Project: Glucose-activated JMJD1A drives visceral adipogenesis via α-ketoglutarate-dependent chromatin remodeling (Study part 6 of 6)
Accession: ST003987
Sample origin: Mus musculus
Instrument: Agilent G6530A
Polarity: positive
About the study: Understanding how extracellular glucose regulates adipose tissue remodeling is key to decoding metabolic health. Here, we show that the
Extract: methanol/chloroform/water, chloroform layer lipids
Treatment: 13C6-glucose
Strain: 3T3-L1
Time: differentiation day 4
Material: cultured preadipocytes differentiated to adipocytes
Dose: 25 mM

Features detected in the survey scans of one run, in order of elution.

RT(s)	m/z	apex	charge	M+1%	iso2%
9	133.085	2.9e2	-	-	-
9	125.985	2.6e2	-	-	-
12	125.067	2.2e2	-	-	-
13	401.286	2.6e2	-	-	-
14	134.080	2.8e2	-	-	-
15	854.061	2.2e2	-	-	-
16	163.076	2.2e2	-	-	-
17	226.196	2.4e2	-	-	-
18	366.372	3.7e2	-	-	-
18	163.133	2.4e2	-	-	-
18	924.016	2.2e2	-	-	-
18	177.111	2.2e2	-	-	-
19	250.973	2.3e2	-	-	-
20	854.057	2.1e2	-	-	-
22	296.238	3.2e2	-	-	-
23	809.007	6.5e2	-	-	-
23	269.215	3.3e2	-	-	-
23	311.315	3.0e2	-	-	-
23	615.153	2.2e2	-	-	-
24	366.375	3.2e2	-	-	-
25	384.112	5.6e2	-	-	-
25	365.357	3.8e2	-	-	-
25	306.127	2.6e2	-	-	-
25	172.062	6.8e2	-	-	-
25	332.563	5.4e2	-	-	-
25	245.114	4.7e2	-	-	-
25	162.023	4.5e2	-	-	-
26	233.059	7.1e2	-	-	-
26	303.069	5.5e2	-	-	-
26	348.071	4.2e2	-	-	-
26	312.128	4.1e2	-	-	-
26	177.084	2.9e2	-	-	-
27	251.123	2.3e2	-	-	-
27	128.019	6.9e2	-	-	-
27	175.108	5.8e2	-	-	-
27	106.051	5.5e2	-	-	-
27	123.051	5.1e2	-	-	-
28	243.106	6.1e2	-	-	-
28	217.153	6.0e2	-	-	-
28	108.013	3.0e2	-	-	-
28	144.101	3.0e2	-	-	-
28	210.049	2.7e2	-	-	-
29	250.109	7.0e2	-	-	-
29	172.030	7.0e2	-	-	-
29	383.095	5.2e2	-	-	-
29	163.977	3.6e2	-	-	-
29	133.032	3.2e2	-	-	-
29	158.040	3.5e2	-	-	-
29	419.083	2.7e2	-	-	-
30	195.976	5.0e2	-	-	-
30	166.952	4.0e2	-	-	-
30	279.110	2.3e2	-	-	-
30	308.998	2.2e2	-	-	-
31	289.028	4.7e2	-	-	-
31	124.923	4.3e2	-	-	-
31	274.873	3.1e2	-	-	-
31	151.950	2.2e2	-	-	-
32	134.118	2.8e2	-	-	-
32	190.911	2.3e2	-	-	-
32	129.104	3.1e2	-	-	-
32	157.048	2.3e2	-	-	-
34	189.053	5.7e2	-	-	-
34	262.084	3.4e2	-	-	-
34	202.180	2.9e2	-	-	-
35	152.071	6.1e2	-	-	-
35	258.109	2.6e2	-	-	-
36	448.066	5.9e2	-	-	-
36	451.062	5.1e2	-	-	-
36	429.238	4.6e2	-	-	-
36	241.996	4.4e2	-	-	-
36	102.127	3.6e2	-	-	-
36	149.065	2.4e2	-	-	-
36	206.981	2.4e2	-	-	-
36	203.150	2.4e2	-	-	-
36	395.351	3.4e2	-	-	-
36	189.158	2.9e2	-	-	-
36	187.132	2.8e2	-	-	-
36	194.032	2.8e2	-	-	-
36	407.201	2.2e2	-	-	-
37	293.022	7.2e2	-	-	-
37	310.994	6.4e2	-	-	-
37	215.074	6.3e2	-	-	-
38	279.158	5.0e2	-	-	-
38	185.030	4.8e2	-	-	-
38	372.258	3.9e2	-	-	-
38	116.017	3.0e2	-	-	-
38	239.149	2.8e2	-	-	-
38	450.066	4.7e2	-	-	-
38	400.287	4.0e2	1	32	-
38	109.075	2.2e2	-	-	-
39	156.138	7.4e2	-	-	-
39	110.071	5.4e2	-	-	-
39	433.087	4.2e2	-	-	-
39	133.083	3.6e2	-	-	-
39	258.075	3.4e2	-	-	-
40	172.147	4.8e2	-	-	-
40	366.371	2.7e2	-	-	-
40	102.091	6.1e2	-	-	-
40	144.101	4.5e2	-	-	-
40	102.130	3.2e2	-	-	-
41	162.113	2.9e2	-	-	-
42	161.129	6.0e2	-	-	-
42	209.079	2.5e2	-	-	-
43	107.070	3.0e2	-	-	-
43	311.315	2.8e2	-	-	-
43	101.064	2.4e2	-	-	-
43	110.010	2.3e2	-	-	-
44	309.126	3.4e2	-	-	-
44	109.100	3.1e2	-	-	-
44	373.148	4.1e2	-	-	-
44	225.130	4.1e2	-	-	-
44	139.118	2.3e2	-	-	-
45	117.056	2.2e2	-	-	-
46	400.146	2.6e2	-	-	-
46	279.161	6.2e2	-	-	-
46	312.327	4.7e2	-	-	-
46	355.061	2.5e2	-	-	-
46	180.104	2.3e2	-	-	-
46	603.170	2.2e2	-	-	-
47	365.361	2.4e2	-	-	-
48	193.143	3.0e2	-	-	-
48	117.093	2.9e2	-	-	-
48	436.340	2.8e2	-	-	-
48	400.291	2.5e2	-	-	-
49	373.060	5.2e2	-	-	-
50	225.132	4.8e2	-	-	-
50	403.108	3.1e2	-	-	-
50	176.120	2.5e2	-	-	-
51	116.073	2.2e2	-	-	-
52	225.128	3.9e2	-	-	-
52	269.215	3.2e2	-	-	-
52	296.240	2.8e2	-	-	-
52	200.110	2.4e2	-	-	-
53	237.179	3.1e2	-	-	-
54	184.078	6.6e2	-	-	-
55	282.973	2.4e2	-	-	-
56	194.071	4.9e2	-	-	-
56	293.101	4.2e2	-	-	-
56	602.172	4.0e2	-	-	-
56	207.160	3.0e2	-	-	-
56	284.972	2.6e2	-	-	-
56	187.132	2.6e2	-	-	-
56	194.573	2.4e2	-	-	-
57	600.174	7.0e2	-	-	-
57	146.120	3.6e2	-	-	-
58	280.975	3.5e2	-	-	-
59	207.071	3.5e2	-	-	-
59	200.114	2.8e2	-	-	-
59	308.294	2.5e2	-	-	-
60	312.326	6.8e2	-	-	-
60	403.107	3.9e2	-	-	-
60	115.075	2.4e2	-	-	-
60	392.285	2.3e2	-	-	-
60	293.097	5.3e2	-	-	-
60	365.358	2.9e2	-	-	-
60	156.156	2.4e2	-	-	-
60	226.200	2.2e2	-	-	-
61	399.141	6.2e2	-	-	-
61	215.043	2.4e2	-	-	-
61	124.093	2.3e2	-	-	-
61	239.151	2.2e2	-	-	-
62	120.066	2.9e2	-	-	-
62	325.015	2.5e2	-	-	-
62	225.130	4.9e2	-	-	-
62	119.088	4.3e2	-	-	-
62	282.974	2.6e2	-	-	-
62	584.200	2.2e2	-	-	-
62	465.049	2.1e2	-	-	-
63	593.176	5.1e2	1	31	-
63	435.064	4.0e2	-	-	-
63	246.040	3.8e2	-	-	-
63	517.101	2.6e2	-	-	-
63	111.086	2.4e2	-	-	-
64	210.048	2.1e2	-	-	-
65	119.091	4.7e2	-	-	-
65	141.112	2.9e2	-	-	-
65	132.102	2.5e2	-	-	-
66	431.074	3.4e2	-	-	-
67	439.087	4.1e2	-	-	-
67	141.115	2.3e2	-	-	-
68	366.373	3.6e2	-	-	-
68	134.079	2.8e2	-	-	-
68	225.132	4.0e2	-	-	-
68	296.242	2.9e2	-	-	-
69	311.312	3.4e2	-	-	-
70	163.133	3.1e2	-	-	-
70	185.119	2.7e2	-	-	-
70	207.161	3.0e2	-	-	-
70	627.165	2.3e2	-	-	-
71	438.103	2.2e2	-	-	-
72	209.081	3.4e2	-	-	-
74	436.105	4.6e2	-	-	-
74	239.150	2.3e2	-	-	-
75	280.162	3.3e2	-	-	-
76	231.066	5.3e2	-	-	-
76	137.069	4.9e2	-	-	-
76	129.101	4.2e2	-	-	-
76	163.130	2.3e2	-	-	-
77	436.343	2.6e2	-	-	-
78	362.341	2.1e2	-	-	-
78	300.253	2.1e2	-	-	-
79	420.132	3.6e2	-	-	-
80	101.064	2.9e2	-	-	-
80	517.100	2.9e2	-	-	-
80	246.041	2.5e2	-	-	-
80	431.077	2.5e2	-	-	-
80	438.103	2.2e2	-	-	-
80	400.286	5.9e2	-	-	-
80	137.070	3.2e2	-	-	-
80	187.133	2.6e2	-	-	-
80	325.016	2.3e2	-	-	-
80	139.120	2.3e2	-	-	-
81	311.312	3.8e2	-	-	-
81	207.159	3.1e2	-	-	-
81	214.126	2.5e2	-	-	-
82	372.152	3.3e2	-	-	-
82	226.112	2.5e2	-	-	-
82	381.138	2.5e2	-	-	-
82	148.093	2.2e2	-	-	-
82	225.133	4.0e2	-	-	-
82	392.290	2.8e2	-	-	-
82	175.118	2.7e2	-	-	-
82	148.071	2.4e2	-	-	-
83	585.195	7.0e2	1	24	-
83	282.974	3.3e2	-	-	-
83	120.064	2.6e2	-	-	-
83	602.169	2.2e2	-	-	-
84	202.062	7.6e2	-	-	-
84	194.072	5.1e2	-	-	-
84	166.082	2.9e2	-	-	-
84	222.047	2.6e2	-	-	-
84	297.093	2.3e2	-	-	-
84	593.175	5.0e2	1	35	-
84	439.086	4.6e2	-	-	-
84	584.203	2.9e2	-	-	-
84	134.082	2.2e2	-	-	-
85	410.109	8.1e2	-	-	-
85	284.295	5.0e2	-	-	-
85	600.170	4.8e2	-	-	-
85	107.070	4.0e2	-	-	-
85	515.079	2.8e2	-	-	-
86	222.043	4.2e2	-	-	-
86	293.100	3.5e2	-	-	-
86	133.082	2.9e2	-	-	-
86	220.118	2.5e2	-	-	-
86	421.084	2.4e2	-	-	-
86	435.064	3.0e2	-	-	-
86	448.288	2.4e2	-	-	-
87	206.069	6.8e2	-	-	-
87	109.075	2.7e2	-	-	-
87	388.137	2.6e2	-	-	-
87	132.099	2.2e2	-	-	-
88	403.110	5.8e2	-	-	-
88	209.085	4.5e2	-	-	-
88	296.243	3.4e2	-	-	-
89	339.345	4.5e2	-	-	-
89	226.107	2.7e2	-	-	-
89	205.144	2.4e2	-	-	-
90	421.128	8.0e2	-	-	-
90	125.070	2.2e2	-	-	-
90	463.098	3.2e2	-	-	-
91	122.097	6.7e2	-	-	-
91	854.063	2.6e2	-	-	-
91	185.115	2.2e2	-	-	-
92	296.238	3.7e2	-	-	-
92	335.024	2.5e2	-	-	-
92	226.112	2.4e2	-	-	-
92	373.146	2.2e2	-	-	-
93	224.187	2.6e2	-	-	-
94	225.130	4.9e2	-	-	-
96	202.107	3.2e2	-	-	-
96	253.187	2.8e2	-	-	-
96	125.067	2.6e2	-	-	-
96	139.120	2.7e2	-	-	-
96	128.073	2.5e2	-	-	-
96	205.140	2.4e2	-	-	-
97	366.371	3.7e2	-	-	-
97	141.114	2.2e2	-	-	-
98	924.012	2.6e2	-	-	-
98	222.111	2.4e2	-	-	-
98	226.196	2.4e2	-	-	-
98	163.131	2.6e2	-	-	-
99	132.073	2.9e2	-	-	-
101	261.149	2.3e2	-	-	-
102	280.164	2.5e2	-	-	-
102	111.088	2.4e2	-	-	-
102	117.094	2.4e2	-	-	-
103	269.215	5.5e2	-	-	-
103	436.341	3.1e2	-	-	-
104	134.078	2.9e2	-	-	-
105	401.290	3.3e2	-	-	-
105	168.036	2.7e2	-	-	-
105	420.233	2.2e2	-	-	-
106	253.187	3.8e2	-	-	-
107	284.295	5.2e2	-	-	-
107	280.159	2.7e2	-	-	-
107	226.198	2.2e2	-	-	-
107	113.105	2.2e2	-	-	-
107	119.091	4.0e2	-	-	-
109	158.191	6.1e2	1	15	-
111	127.078	2.8e2	-	-	-
112	183.087	2.8e2	-	-	-
112	222.111	2.2e2	-	-	-
113	205.066	3.2e2	-	-	-
113	125.987	3.0e2	-	-	-
113	233.092	3.5e2	-	-	-
113	205.145	2.5e2	-	-	-
114	207.158	3.5e2	-	-	-
115	182.189	2.5e2	-	-	-
115	366.369	4.0e2	-	-	-
116	184.074	3.2e2	-	-	-
116	255.228	2.3e2	-	-	-
116	147.069	2.2e2	-	-	-
117	366.372	4.2e2	-	-	-
117	413.265	3.1e2	-	-	-
118	311.317	2.9e2	-	-	-
118	134.081	2.2e2	-	-	-
119	296.240	2.2e2	-	-	-
119	111.087	2.2e2	-	-	-
119	117.098	2.9e2	-	-	-
119	148.096	2.2e2	-	-	-
121	392.287	3.6e2	-	-	-
121	101.106	3.6e2	-	-	-
121	163.134	2.5e2	-	-	-
121	125.070	2.5e2	-	-	-
121	144.101	2.5e2	-	-	-
121	296.243	2.9e2	-	-	-
121	280.162	2.7e2	-	-	-
121	362.341	2.7e2	-	-	-
121	226.200	2.3e2	-	-	-
121	205.143	2.2e2	-	-	-
122	207.161	3.8e2	-	-	-
123	172.147	6.8e2	-	-	-
123	284.291	4.0e2	-	-	-
123	107.072	2.8e2	-	-	-
123	235.167	3.3e2	-	-	-
123	206.154	2.7e2	-	-	-
123	111.047	2.2e2	-	-	-
125	109.101	3.3e2	-	-	-
125	241.213	2.3e2	-	-	-
125	237.179	3.6e2	-	-	-
126	235.000	2.4e2	-	-	-
127	110.009	3.3e2	-	-	-
127	111.089	2.7e2	-	-	-
127	141.092	2.4e2	-	-	-
128	373.257	2.2e2	-	-	-
129	163.076	5.4e2	-	-	-
129	119.089	5.1e2	-	-	-
129	280.164	3.1e2	-	-	-
129	134.082	2.2e2	-	-	-
129	207.162	3.8e2	-	-	-
130	193.974	4.1e2	-	-	-
131	196.127	2.5e2	-	-	-
132	125.987	4.6e2	-	-	-
132	365.359	3.8e2	-	-	-
132	163.137	2.6e2	-	-	-
133	393.337	6.8e2	-	-	-
133	255.232	3.4e2	-	-	-
133	300.290	2.6e2	-	-	-
133	139.924	2.6e2	-	-	-
133	224.063	7.7e2	-	-	-
134	193.971	3.8e2	-	-	-
134	207.030	3.8e2	-	-	-
134	125.951	2.9e2	-	-	-
134	296.244	2.7e2	-	-	-
135	276.195	4.9e2	-	-	-
136	225.132	4.8e2	-	-	-
136	219.175	4.6e2	1	24	-
137	237.183	6.8e2	-	-	-
137	105.963	3.7e2	-	-	-
137	207.161	3.6e2	-	-	-
137	151.950	3.3e2	-	-	-
137	125.954	2.6e2	-	-	-
137	313.330	2.2e2	-	-	-
138	149.953	6.4e2	-	-	-
138	406.217	2.5e2	-	-	-
139	153.948	3.5e2	-	-	-
139	448.286	2.2e2	-	-	-
139	387.273	4.7e2	-	-	-
139	283.265	2.6e2	-	-	-
140	187.130	5.3e2	-	-	-
140	193.975	2.8e2	-	-	-
140	222.111	2.2e2	-	-	-
141	123.954	2.7e2	-	-	-
141	373.262	2.5e2	-	-	-
141	109.075	2.5e2	-	-	-
142	429.248	2.2e2	-	-	-
143	226.199	2.8e2	-	-	-
143	185.115	2.5e2	-	-	-
143	280.160	2.5e2	-	-	-
143	365.356	4.1e2	-	-	-
144	207.158	3.9e2	-	-	-
144	296.243	2.8e2	-	-	-
145	155.110	2.5e2	-	-	-
145	114.091	2.4e2	-	-	-
145	177.109	2.3e2	-	-	-
147	225.130	4.0e2	-	-	-
147	122.095	2.9e2	-	-	-
147	237.179	2.8e2	-	-	-
147	115.077	2.3e2	-	-	-
